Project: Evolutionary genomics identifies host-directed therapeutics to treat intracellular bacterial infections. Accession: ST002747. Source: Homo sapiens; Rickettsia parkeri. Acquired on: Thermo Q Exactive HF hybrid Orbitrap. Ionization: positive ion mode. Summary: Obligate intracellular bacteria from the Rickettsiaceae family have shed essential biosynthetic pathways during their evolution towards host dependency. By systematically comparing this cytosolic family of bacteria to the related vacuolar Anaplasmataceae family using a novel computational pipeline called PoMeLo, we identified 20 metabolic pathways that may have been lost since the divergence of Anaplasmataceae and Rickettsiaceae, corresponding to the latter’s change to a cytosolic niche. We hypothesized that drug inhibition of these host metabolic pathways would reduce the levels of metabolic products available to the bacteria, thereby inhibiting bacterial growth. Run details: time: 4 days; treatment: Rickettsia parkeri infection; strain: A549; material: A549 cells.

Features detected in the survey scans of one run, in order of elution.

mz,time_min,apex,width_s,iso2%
652.5876,7.62,1.2e6,4,-
867.7330,7.62,1.1e6,6,-
648.6286,7.63,9.7e6,6,12
264.2685,7.63,1.7e6,5,-
915.7972,7.63,1.4e6,6,-
563.5398,7.64,1.2e7,5,9
852.6441,7.64,2.2e6,6,-
236.1677,7.64,1.1e6,8,-
792.6724,7.64,9.3e5,7,-
313.2735,7.64,1.0e7,5,-
895.6971,7.64,1.6e6,7,-
1184.0754,7.65,4.8e6,4,35
826.6321,7.65,2.4e6,5,-
929.8126,7.65,1.5e6,6,20
780.6267,7.65,1.4e6,5,-
614.5720,7.66,6.1e6,4,11
674.6082,7.66,5.7e6,5,16
624.5930,7.66,4.0e6,5,-
1179.1203,7.66,2.4e6,5,-
1200.0702,7.66,2.4e6,4,35
636.5926,7.66,1.4e6,5,-
367.3206,7.66,1.3e6,8,-
684.6497,7.66,1.2e6,5,-
619.5663,7.66,1.1e6,4,-
607.5663,7.67,4.2e6,5,9
657.5810,7.67,2.2e6,4,-
845.7169,7.67,1.8e6,2,-
589.5554,7.67,1.3e6,7,-
1210.0910,7.67,1.0e6,5,46
1150.8137,7.67,9.9e5,5,33
619.5282,7.67,4.7e6,5,8
629.5485,7.67,2.6e6,7,-
817.6897,7.67,2.5e6,2,-
810.6383,7.67,2.3e6,12,-
679.5642,7.67,1.3e6,5,-
339.2893,7.68,3.5e6,8,-
1226.0863,7.70,3.3e6,5,36
1242.0812,7.70,1.1e6,4,53
605.5472,7.70,2.2e6,10,-
724.6812,7.70,1.1e6,6,-
683.5591,7.71,4.2e6,4,12
1268.0961,7.71,2.8e6,4,41
661.5172,7.71,2.1e6,6,17
1252.0996,7.71,1.6e6,4,36
1294.1058,7.71,1.4e6,3,45
678.6035,7.72,1.1e7,6,13
671.5597,7.72,7.0e6,8,11
647.4593,7.73,9.0e6,5,11
860.6956,7.73,3.5e6,5,17
624.6382,7.73,1.1e6,9,-
687.5334,7.73,1.0e6,11,-
646.6137,7.74,3.0e6,5,-
1293.1637,7.74,2.7e6,3,32
844.7333,7.74,1.7e6,6,-
686.6090,7.74,1.3e6,4,-
838.7137,7.75,9.3e6,5,16
664.6240,7.75,6.8e6,6,-
631.5671,7.75,1.4e6,10,-
721.7178,7.75,2.4e6,6,-
772.6216,7.77,9.7e5,14,-
706.6823,7.78,7.7e6,6,-
580.6032,7.78,3.6e6,5,9
878.6630,7.78,3.4e6,6,-
1318.2340,7.78,3.2e6,5,41
693.6891,7.78,2.0e6,6,-
1296.2516,7.78,1.5e6,5,34
1460.3206,7.78,9.2e5,3,-
264.2685,7.78,3.1e6,5,-
1482.3015,7.78,1.8e6,5,-
692.6669,7.78,1.7e6,6,-
829.6853,7.78,1.5e6,3,-
612.6085,7.78,1.2e6,5,29
802.6326,7.80,1.2e7,7,16
694.6902,7.80,1.0e6,6,-
794.6868,7.80,6.6e6,6,20
751.5621,7.80,3.2e6,177,-
854.6594,7.80,3.0e6,7,-
836.6881,7.80,2.6e6,7,-
1292.2184,7.80,1.3e6,5,35
686.5830,7.80,1.2e6,6,-
637.6328,7.80,1.0e6,5,-
913.8176,7.80,9.8e5,6,-
1077.7922,7.81,9.1e5,8,22
709.7184,7.82,3.5e6,6,16
680.6667,7.82,2.1e6,6,-
828.6855,7.83,1.1e7,7,-
652.6238,7.83,8.2e6,5,19
634.6135,7.83,4.4e6,6,-
723.7337,7.83,3.4e6,6,13
858.6933,7.83,2.9e6,11,-
636.6288,7.83,2.2e6,5,-
852.6481,7.83,1.1e7,5,-
644.5958,7.83,7.7e6,5,-
719.7392,7.83,6.9e6,6,12
733.7548,7.83,5.0e6,6,-
1076.7897,7.83,1.3e6,8,-
606.6189,7.85,1.1e7,5,-
674.6075,7.85,2.2e6,7,-
690.6872,7.85,1.8e6,5,14
707.7378,7.85,1.6e6,5,-
880.7161,7.86,3.7e6,7,-
693.7230,7.86,2.5e6,5,12
696.6268,7.86,2.4e6,5,-
628.6013,7.86,9.0e5,5,-
674.6450,7.86,8.2e6,6,11
922.7262,7.86,2.9e6,8,-
656.6343,7.86,2.2e6,5,-
761.7498,7.86,1.5e6,5,-
775.7655,7.86,1.3e6,5,18
1102.8055,7.86,1.2e6,8,30
652.6725,7.86,1.0e6,48,-
851.7008,7.87,2.9e6,4,-
852.6880,7.87,1.8e6,11,-
824.6924,7.88,1.5e6,9,-
697.6299,7.88,1.2e6,5,-
884.7104,7.89,4.8e6,6,17
804.6839,7.92,8.6e6,6,15
824.6157,7.92,1.1e6,6,-
856.7152,7.93,1.0e7,8,-
842.7083,7.95,5.6e6,6,16
864.6900,7.97,3.2e6,5,17
859.7312,7.97,1.6e6,5,18
858.7256,7.97,1.1e6,7,-
853.6879,7.97,9.1e5,10,-
882.7308,7.97,2.2e6,8,-
650.6085,7.98,3.6e6,6,11
655.5639,7.98,3.4e6,5,11
633.5822,7.98,2.2e6,6,12
676.6239,7.98,9.8e5,7,-
718.6347,8.00,1.3e6,12,-
697.5748,8.02,4.8e6,5,12
651.6481,8.02,1.6e6,6,-
692.6193,8.03,7.0e6,5,14
624.6300,8.03,1.9e6,5,-
814.7142,8.03,1.0e6,6,-
922.7263,8.05,2.5e6,6,-
800.6894,8.05,1.4e6,6,14
630.6187,8.06,3.3e6,6,-
670.6113,8.06,4.4e6,6,-
906.2597,8.06,1.0e6,5,79
749.7497,8.07,2.7e6,6,-
808.6198,8.07,9.3e5,6,-
735.7342,8.08,2.2e6,6,-
684.6270,8.08,2.0e6,5,13
812.6536,8.08,2.0e6,8,-
706.6824,8.08,1.5e6,6,-
786.6375,8.09,5.2e6,7,-
763.7652,8.09,9.5e5,6,-
662.6450,8.09,5.8e6,5,13
644.6344,8.09,1.9e6,5,-
692.6558,8.11,1.4e6,5,-
744.6506,8.12,1.1e6,6,-
826.7132,8.12,4.3e6,5,16
737.7493,8.12,2.9e6,5,13
894.6918,8.12,2.3e6,12,-
1028.7896,8.12,1.4e6,8,25
816.6478,8.12,1.4e6,11,18
618.6186,8.13,6.7e6,5,-
658.6113,8.13,5.5e6,5,-
767.7601,8.13,3.2e6,6,16
848.6976,8.13,3.0e6,8,-
753.7445,8.13,2.4e6,5,17
1355.2579,8.13,1.7e6,5,-
646.6497,8.14,1.5e6,5,-
1324.2440,8.14,1.3e6,4,49
723.7336,8.15,2.8e6,6,14
694.6832,8.15,2.4e6,6,11
659.6164,8.15,2.2e6,6,-
724.6930,8.15,1.5e6,6,-
711.6994,8.15,1.1e6,5,-
721.7541,8.15,1.1e6,6,-
924.7416,8.16,4.5e6,10,-
620.6342,8.16,4.4e6,6,12
1354.2543,8.16,1.8e6,4,-
788.6515,8.16,1.4e6,9,-
1054.8047,8.16,9.5e5,11,31
956.7793,8.17,1.6e6,4,25
707.7389,8.17,1.5e6,6,11
920.7081,8.18,4.8e6,6,-
925.7450,8.18,2.7e6,9,-
865.7142,8.19,3.8e6,5,13
895.6953,8.21,1.3e6,12,-
684.6268,8.21,9.6e5,6,13
856.7237,8.25,5.4e6,6,20
923.7291,8.25,9.6e5,6,-
878.7055,8.26,3.5e6,5,15
605.5484,8.26,7.9e6,5,8
1188.1073,8.26,3.7e6,4,36
583.5663,8.26,2.4e6,4,9
854.6634,8.26,1.2e6,5,-
609.5820,8.27,1.1e6,5,11
1214.1230,8.28,1.6e6,5,40
631.5641,8.29,2.4e6,7,10
673.5749,8.29,2.1e6,7,13
668.6191,8.32,1.6e6,8,-
699.5905,8.33,3.7e6,6,11
856.6788,8.35,3.9e6,6,20
694.6348,8.36,4.9e6,7,12
657.5801,8.36,9.2e5,6,-
692.7032,8.37,1.7e6,5,-
